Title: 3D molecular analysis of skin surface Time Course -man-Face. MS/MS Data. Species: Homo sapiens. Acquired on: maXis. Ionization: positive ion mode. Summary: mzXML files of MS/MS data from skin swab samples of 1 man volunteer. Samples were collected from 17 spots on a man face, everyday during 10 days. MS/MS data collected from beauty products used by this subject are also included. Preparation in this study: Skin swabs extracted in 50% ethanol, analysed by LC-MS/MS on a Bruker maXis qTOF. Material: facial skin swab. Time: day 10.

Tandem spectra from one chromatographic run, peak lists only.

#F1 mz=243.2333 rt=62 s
30-100%: 243.232 / 189.125 / 132.099 / 141.962 / 131.092 / 209.108 / 133.103 / 217.071 / 223.207 / 104.946

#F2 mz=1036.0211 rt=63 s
30-100%: 943.999 / 316.903 / 832.801 / 116.078 / 475.190 / 944.208 / 491.793 / 766.957 / 123.906
5-30%: 943.181

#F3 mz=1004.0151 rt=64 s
30-100%: 944.002 / 771.046
5-30%: 467.056 / 107.969 / 885.965 / 547.385 / 944.951 / 751.017 / 881.971 / 922.005

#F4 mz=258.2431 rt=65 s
30-100%: 203.178 / 244.132 / 220.214 / 195.911 / 169.165 / 154.128 / 181.157 / 243.133 / 96.090 / 229.218

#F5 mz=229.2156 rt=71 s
30-100%: 227.088 / 183.126 / 191.179 / 123.118 / 129.092 / 193.152 / 211.113 / 192.190 / 185.010 / 184.107

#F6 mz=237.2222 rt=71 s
30-100%: 105.984 / 165.968 / 179.060 / 134.918 / 154.942 / 235.129 / 130.053 / 152.910 / 220.208 / 235.095

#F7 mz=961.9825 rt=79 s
30-100%: 959.965 / 600.370 / 175.032 / 843.963
5-30%: 960.113 / 639.146 / 584.717 / 642.401 / 711.085 / 452.990

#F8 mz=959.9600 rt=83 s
30-100%: 959.952 / 646.691 / 735.741 / 890.787
5-30%: 844.720 / 744.377 / 478.423 / 408.863 / 691.966 / 506.950

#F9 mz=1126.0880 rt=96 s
30-100%: 189.080 / 188.075 / 146.063 / 669.682 / 801.803 / 1038.081 / 945.198 / 959.367 / 188.104 / 735.984

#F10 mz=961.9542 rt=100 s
30-100%: 959.966
5-30%: 351.799 / 874.968 / 763.421 / 317.207 / 960.230 / 862.467 / 754.943 / 774.088 / 551.251

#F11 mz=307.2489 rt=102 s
30-100%: 266.199 / 305.228 / 236.865
5-30%: 95.022

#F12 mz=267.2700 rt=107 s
30-100%: 98.980 / 120.079 / 227.090 / 229.220 / 218.928 / 245.061 / 252.239 / 209.119 / 249.119
5-30%: 232.165
